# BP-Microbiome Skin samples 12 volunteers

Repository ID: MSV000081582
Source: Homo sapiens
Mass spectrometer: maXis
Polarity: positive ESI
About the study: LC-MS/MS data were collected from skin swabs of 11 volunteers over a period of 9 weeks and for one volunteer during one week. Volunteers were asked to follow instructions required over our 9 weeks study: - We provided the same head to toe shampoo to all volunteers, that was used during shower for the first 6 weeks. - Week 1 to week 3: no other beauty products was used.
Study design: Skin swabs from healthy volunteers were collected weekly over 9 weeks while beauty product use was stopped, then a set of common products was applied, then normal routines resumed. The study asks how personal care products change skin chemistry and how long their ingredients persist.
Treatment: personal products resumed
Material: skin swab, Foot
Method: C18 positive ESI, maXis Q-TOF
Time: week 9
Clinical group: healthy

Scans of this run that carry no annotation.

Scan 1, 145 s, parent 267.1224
113.065:794 120.085:578 123.081:674 146.956:277 150.056:578 163.039:626 185.104:529 188.083:614 201.061:529 216.889:686 230.068:397 231.091:542 231.161:794 244.060:433 250.934:433 263.975:650 267.122:999

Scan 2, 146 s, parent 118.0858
89.071:154 118.086:999

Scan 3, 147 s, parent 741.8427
143.116:303 186.087:374 245.145:322 319.104:322 326.177:264 356.079:271 361.093:335 411.181:284 431.157:329 501.140:322 506.235:309 555.276:329 558.292:284 564.831:251 573.181:271 580.122:264 593.136:277 658.356:387 676.810:419 679.652:438 739.244:271 741.840:999

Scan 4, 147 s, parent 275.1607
123.096:327 139.054:518 162.043:363 165.091:554 167.033:699 169.080:409 177.087:563 179.077:354 181.120:454 183.100:481 193.119:363 205.084:536 223.126:618 233.063:500 235.039:590 237.119:472 241.109:563 241.145:999 248.916:381 249.089:400 252.947:608 257.246:427

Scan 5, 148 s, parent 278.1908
101.057:450 117.058:549 120.078:459 123.079:439 129.089:430 167.026:539 179.079:809 187.089:389 223.096:389 225.152:419 233.132:469 237.070:639 242.058:599 242.140:450 243.115:509 243.173:689 249.076:569 251.974:689 258.926:489 261.060:419 261.130:999 270.138:509

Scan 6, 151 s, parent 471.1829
85.027:728 163.065:641 170.138:521 177.008:532 191.091:489 209.073:630 219.147:803 229.056:575 245.082:500 255.232:543 259.204:608 269.129:597 272.053:500 283.117:999 283.141:815 284.132:706 303.054:608 313.236:489 364.137:500 434.085:489 443.148:500 469.161:597

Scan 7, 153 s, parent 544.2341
103.054:477 131.050:623 133.066:458 150.064:678 151.083:559 163.078:999 168.047:760 169.049:467 179.069:578 187.107:641 197.091:632 265.075:504 265.107:550 273.067:486 283.115:715 283.153:522 284.082:495 299.139:467 320.078:522 325.159:504 499.155:550 542.215:477

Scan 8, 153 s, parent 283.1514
153.096:260 159.014:169 168.068:173 168.112:110 170.998:233 193.083:205 193.127:242 203.065:269 205.090:219 220.098:196 230.886:351 240.154:260 246.124:201 247.126:228 251.087:516 260.076:287 264.047:246 265.138:187 266.076:301 281.131:132 281.244:292 283.150:999

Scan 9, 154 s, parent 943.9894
242.018:671 251.098:641 281.088:850 332.933:776 346.982:791 357.713:627 420.232:835 424.149:686 425.038:581 425.115:880 467.174:701 469.207:761 517.050:850 633.946:612 666.153:581 704.298:791 809.192:671 882.437:716 895.226:641 926.392:880 935.217:776 940.044:999

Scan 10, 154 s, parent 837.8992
101.073:707 138.058:539 156.104:606 177.082:550 185.102:550 195.074:606 200.139:584 224.009:696 265.147:674 271.086:584 362.303:573 366.135:775 371.162:685 398.236:662 409.188:730 467.184:932 467.237:999 526.235:685 564.227:550 615.158:561 620.138:696 662.039:651

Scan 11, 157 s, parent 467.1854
122.068:488 153.128:464 154.089:868 155.070:630 166.059:666 173.152:559 180.081:999 215.139:405 219.061:773 223.054:559 227.140:500 276.071:405 279.161:500 280.128:726 284.960:405 298.108:535 326.113:642 345.420:559 353.204:726 401.121:654 450.194:428 451.202:476

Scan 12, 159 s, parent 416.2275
117.089:716 124.120:849 133.086:983 148.999:733 162.081:766 167.067:899 215.142:750 226.015:966 227.175:799 244.135:750 246.102:932 252.887:733 261.147:783 289.076:766 299.125:966 300.189:950 360.168:983 361.165:950 369.119:883 370.182:999 373.175:750 401.217:750
